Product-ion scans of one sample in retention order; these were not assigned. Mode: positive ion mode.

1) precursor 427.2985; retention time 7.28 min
strong (>30%): 427.3013
medium (5-30%): 271.0822 371.1469
weak (<5%): 189.0113 253.1937 301.1381 357.0000 409.2811

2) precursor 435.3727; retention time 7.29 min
strong (>30%): 98.9847
medium (5-30%): 85.1019 116.9937 119.0826 121.0998 149.0455 243.0214 297.0937 303.1147 306.2583 319.0282 393.1317 433.2984

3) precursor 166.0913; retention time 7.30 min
strong (>30%): 124.0849
medium (5-30%): 83.0619 124.0486 125.0659 125.0869

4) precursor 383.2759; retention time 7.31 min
strong (>30%): 383.2776
medium (5-30%): 109.0636 159.1160 188.1167 190.0137 195.1253 245.1542 251.9413 281.3023 286.8295 287.8526 338.3242 345.9837
weak (<5%): 196.8543

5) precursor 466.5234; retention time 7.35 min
strong (>30%): 84.0447 167.0531 195.1221 239.1505 407.1764
medium (5-30%): 117.0896 177.1107 234.1760 236.0555 267.1481 378.3140 422.3610 451.3576

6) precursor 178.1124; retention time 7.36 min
strong (>30%): 119.0555 121.0671
medium (5-30%): 154.0497

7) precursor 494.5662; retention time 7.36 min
strong (>30%): 494.5695
medium (5-30%): 82.9427 87.0451 98.9726 124.0854 166.0942 169.0262 175.1459 231.1698 289.1520 380.8502 437.2344 439.2947 451.2963
weak (<5%): 224.1228 267.1655

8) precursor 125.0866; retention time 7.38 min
strong (>30%): 83.0617 84.0472 90.9688 107.0601 123.0827

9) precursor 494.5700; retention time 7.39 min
strong (>30%): 494.5682
medium (5-30%): 89.0589 123.1109 173.0195 242.2829 249.1236 272.0973 287.9964 339.2816 384.7874 403.0051 473.8261 476.2885

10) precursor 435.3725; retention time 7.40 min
strong (>30%): 98.9840
medium (5-30%): 85.1021 116.9835 138.9844 215.1827 239.1470 318.1248 332.7981 397.2973 433.0506

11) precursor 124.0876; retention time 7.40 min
strong (>30%): 124.0866
medium (5-30%): 123.0933
weak (<5%): 124.0388

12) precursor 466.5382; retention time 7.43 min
strong (>30%): 466.5387
medium (5-30%): 80.9464 133.0844 161.0686 174.1324 183.1997 187.0329 261.0334 270.3154 297.2125 302.9563 340.0629 341.2739 347.0840 357.1913 411.7098 415.2947 421.3486 422.3629

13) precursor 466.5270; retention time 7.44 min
strong (>30%): 466.5330
medium (5-30%): 89.0588 121.1011 144.0868 177.1141 239.1505 373.0998 421.3709 464.2885 464.3868 464.4534
weak (<5%): 183.2125 224.0604 242.2536 242.2805 267.1468 464.5124

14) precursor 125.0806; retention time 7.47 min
strong (>30%): 81.0537 83.0573 84.0532 97.0746 114.9707

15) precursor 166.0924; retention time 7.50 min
strong (>30%): 124.0876 125.0832
medium (5-30%): 107.0576 120.0799 142.9655 143.9959

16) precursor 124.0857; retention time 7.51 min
strong (>30%): 124.0861
weak (<5%): 107.0583

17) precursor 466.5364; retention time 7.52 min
strong (>30%): 466.5322
medium (5-30%): 207.1708 267.1405 299.1152 321.2061 342.2895 424.2274 464.0207
weak (<5%): 185.1756

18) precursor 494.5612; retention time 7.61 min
strong (>30%): 494.5682
medium (5-30%): 99.0798
weak (<5%): 148.0804 153.0108 184.8941 242.2788 283.0592 357.1662 435.3829 448.1046 454.1425 492.5612

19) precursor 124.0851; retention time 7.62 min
strong (>30%): 124.0862
medium (5-30%): 123.0902
weak (<5%): 123.0628

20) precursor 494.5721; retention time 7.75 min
strong (>30%): 494.5660
weak (<5%): 98.9849 318.3109 368.2940 394.2073 432.1058 436.3693 452.2616 492.5461

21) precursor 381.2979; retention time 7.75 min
strong (>30%): 381.2950
medium (5-30%): 130.1596 133.0258 281.1019 323.2497 338.3376 361.9524
weak (<5%): 111.0373 338.2878 364.3336 379.1625 379.2543

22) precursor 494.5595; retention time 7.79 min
strong (>30%): 227.1998 435.3610 442.7934 443.8408 492.2353 492.5512
medium (5-30%): 80.0141 99.0775 134.0598 270.3171 306.2490 411.2762

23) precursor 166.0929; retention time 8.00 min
strong (>30%): 124.0872 166.0969
medium (5-30%): 83.0606 123.1024 125.0730
weak (<5%): 138.0671

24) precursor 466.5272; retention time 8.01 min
strong (>30%): 466.5327
medium (5-30%): 300.0590
weak (<5%): 98.9823 155.0079 164.1532 180.9181 183.0967 184.8884 223.0670 227.1897 266.8050 270.2790 293.0719 293.7958 301.0601 350.6786 464.3015

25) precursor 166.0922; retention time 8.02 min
strong (>30%): 124.0857
medium (5-30%): 83.0587 125.0753 125.0917 148.0848
weak (<5%): 108.0609

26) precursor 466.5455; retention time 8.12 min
strong (>30%): 119.0881 162.1334 167.0587 212.2324 225.0498 240.1482 242.2431 242.2808 328.1620 347.2132 357.0712 362.7909 401.4124 429.1668 443.2387 463.3286 464.5166

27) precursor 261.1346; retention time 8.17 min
strong (>30%): 86.0972 136.0882 182.1219 237.8957 246.0324 259.1184

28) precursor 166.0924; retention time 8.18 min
strong (>30%): 124.0867 166.0950
medium (5-30%): 84.0434 125.0691 125.0858
weak (<5%): 80.0483 137.1045 142.9711 148.0841

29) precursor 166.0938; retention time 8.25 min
strong (>30%): 124.0876 166.0968
medium (5-30%): 125.0676
weak (<5%): 123.0648 124.1625 133.0667 148.0813

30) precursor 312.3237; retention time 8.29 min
strong (>30%): 158.1477 253.1082 285.1159 296.3158 310.7969

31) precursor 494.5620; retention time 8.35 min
strong (>30%): 494.5660
weak (<5%): 87.0432 98.9658 98.9802 99.1154 126.0880 157.0766 226.1158 260.2191 269.3058 317.1816 425.9897 427.7630 435.3575 492.4384

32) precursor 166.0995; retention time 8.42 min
strong (>30%): 124.0861 166.0995

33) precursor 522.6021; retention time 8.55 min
strong (>30%): 522.5956
medium (5-30%): 105.0648 187.0336 190.8995 225.0394 270.3147 284.8118 301.0499 499.8198 501.8199 519.5654 519.9706 520.5735
weak (<5%): 117.0894 147.1179 216.1669 294.7994

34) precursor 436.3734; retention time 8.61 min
strong (>30%): 98.9835
medium (5-30%): 116.9925
weak (<5%): 267.1746

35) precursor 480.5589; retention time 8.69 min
strong (>30%): 98.9851 184.8931 226.2190 240.2698 267.1712 291.1957 297.1132 465.3834 477.3205

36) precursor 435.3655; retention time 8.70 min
strong (>30%): 98.9837
medium (5-30%): 116.9939 433.2921

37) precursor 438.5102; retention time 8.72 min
strong (>30%): 98.9834 438.5046
medium (5-30%): 87.0424 116.9957 150.0189 297.0602
weak (<5%): 102.0885 133.0901 190.9010 214.2520 239.1513 286.1838 331.1506 336.2912 346.7914 377.2148 436.3622

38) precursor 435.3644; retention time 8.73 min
strong (>30%): 98.9837
medium (5-30%): 116.9939
weak (<5%): 267.1722 433.3000

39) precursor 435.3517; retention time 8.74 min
strong (>30%): 98.9837
medium (5-30%): 116.9938
weak (<5%): 267.1731 435.3571

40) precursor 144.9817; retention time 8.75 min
strong (>30%): 104.0444 121.9656 144.9803
medium (5-30%): 103.0497 123.8798 123.9613
weak (<5%): 103.9544 122.9698 132.9554

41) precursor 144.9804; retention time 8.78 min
strong (>30%): 121.9646 144.9806
medium (5-30%): 103.0514 104.0440 131.9607
weak (<5%): 87.0200 143.0804

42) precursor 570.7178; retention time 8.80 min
strong (>30%): 570.7239
medium (5-30%): 87.0442 103.0758 109.0958 117.0905 130.0607 150.0930 173.0751 186.1273 219.2161 221.1374 282.2694 283.2837 319.3090 399.2148 447.2877 471.8738 497.3381 568.3999 568.4819 568.5677 568.6917

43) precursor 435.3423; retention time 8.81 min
strong (>30%): 98.9835
medium (5-30%): 116.9939 229.0013 267.1650
weak (<5%): 85.1012 98.0618 180.9819 214.9897 234.9783 433.2947

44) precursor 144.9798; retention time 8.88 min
strong (>30%): 121.9655 144.9811
medium (5-30%): 103.0497 104.0413 131.9608

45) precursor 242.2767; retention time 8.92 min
strong (>30%): 83.0844 85.0999 99.1145 167.1816 224.2367 226.1111

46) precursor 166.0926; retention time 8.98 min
strong (>30%): 124.0867
medium (5-30%): 83.0587 84.0436 125.0699 125.0911 149.0873 150.1053
weak (<5%): 148.0856

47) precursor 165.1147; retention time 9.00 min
strong (>30%): 124.0859 165.1109
medium (5-30%): 84.0898 123.0555 123.0785 124.0428 125.0654 125.0845 132.0783 148.0827

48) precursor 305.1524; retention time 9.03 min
strong (>30%): 305.1567
medium (5-30%): 87.0414 91.0527 128.0634 140.9014 162.9034 255.9224 257.2176 262.8354 263.8385 303.1426

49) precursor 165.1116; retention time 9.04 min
strong (>30%): 124.0858 165.1077
medium (5-30%): 83.0630 123.0674 124.0457 148.0877 149.0752

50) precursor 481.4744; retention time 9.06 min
strong (>30%): 226.2137 254.2507 281.2925 282.2756
medium (5-30%): 81.0708 98.9851 227.2154 244.1098 269.8679 282.2415 283.0283 299.3069 311.1177 327.1926 358.1808 369.7912 422.2396 439.2579 452.2020 461.2596 479.2271 479.3303

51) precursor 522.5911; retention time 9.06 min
strong (>30%): 522.5975
medium (5-30%): 190.9025 281.3026 284.8116 462.3064 520.5817
weak (<5%): 125.1372 133.0860 299.0215 299.0653 314.9749 360.7953 399.3623 412.9160 419.8862 437.2024 519.5585 520.3344 520.5048

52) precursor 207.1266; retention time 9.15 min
strong (>30%): 165.1138 207.1232
medium (5-30%): 83.0586 83.0835 84.0478 85.0371 124.0831 139.0516 148.0858 149.0917 150.0588 166.0964 189.1397

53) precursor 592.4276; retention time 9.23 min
strong (>30%): 175.1335 310.3101 592.4225
medium (5-30%): 115.0802 117.0885 137.1038 186.1279 196.1440 233.1700 262.1895 283.2617 283.9164 291.2206 292.1967 311.2894 349.2661 384.7353 589.3909 589.4489 589.5667 589.7156 590.0581

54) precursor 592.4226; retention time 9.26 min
strong (>30%): 589.5571 592.4223
medium (5-30%): 79.0655 95.0866 99.0834 101.0958 115.0718 117.0911 186.1214 200.1269 233.1744 236.2347 264.2737 284.2618 291.2286 309.3332 310.3101 576.5854 589.3634 589.3928 589.4254 589.9473

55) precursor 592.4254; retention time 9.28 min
strong (>30%): 592.4272
medium (5-30%): 117.0894 118.0906 135.1024 166.1184 195.1425 229.1245 236.2363 254.9693 262.1927 281.2931 282.2943 284.2819 310.3099 336.2434 356.0708 534.2582 545.5416 563.3659 589.3954 589.4471 590.4418

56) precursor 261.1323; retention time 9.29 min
strong (>30%): 261.1300
medium (5-30%): 166.1340 202.1627 203.1148 203.1516 217.1023

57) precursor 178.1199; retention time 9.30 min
strong (>30%): 178.1220
medium (5-30%): 119.0504 120.0502 136.0845 151.0473 152.0803 155.9745 162.1038

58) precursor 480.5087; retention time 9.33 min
strong (>30%): 121.0877 189.1615 195.0093 214.0906 226.2187 228.0135 242.2810 248.0988 256.2618 277.7099 283.1645 283.2855 316.2229 361.2336 382.3220 405.0831 410.8838 436.7856 460.2892 465.3861 477.8054 478.2567

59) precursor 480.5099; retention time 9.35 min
strong (>30%): 480.5148
medium (5-30%): 81.0324 101.0739 217.0864 228.2285 243.1217 256.2619 277.1011 285.2549
weak (<5%): 98.0777 124.9405 162.8924 175.1265 194.8269 197.0580 199.1284 222.0599 349.1517 437.0050 441.0555 447.3401 477.3478

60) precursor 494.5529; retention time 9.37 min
strong (>30%): 89.0602 93.0668 107.9644 119.0872 151.0109 157.1227 170.0298 178.1024 208.9101 214.2541 240.2145 262.0350 267.1693 271.3166 282.8158 376.2835 383.0229 405.1880 437.2577 446.4270 466.4313 492.5373

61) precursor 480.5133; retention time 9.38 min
strong (>30%): 480.5186
medium (5-30%): 151.0137 228.2328 242.2828
weak (<5%): 125.9821 169.1808 192.0855 211.0371 224.1692 229.2435 237.1005 240.2685 284.2998 284.8067 310.1034 311.0116 321.1481 418.9583 441.3766 463.4079 465.3403 477.2609

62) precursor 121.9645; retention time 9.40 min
strong (>30%): 121.9656
weak (<5%): 98.9523

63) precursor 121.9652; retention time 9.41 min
strong (>30%): 121.9656
medium (5-30%): 103.9551 106.0635

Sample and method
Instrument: maXis
Study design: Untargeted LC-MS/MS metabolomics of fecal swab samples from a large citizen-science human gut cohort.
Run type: blank
Title: AmericanGut3K dataset
Keywords: Fecal
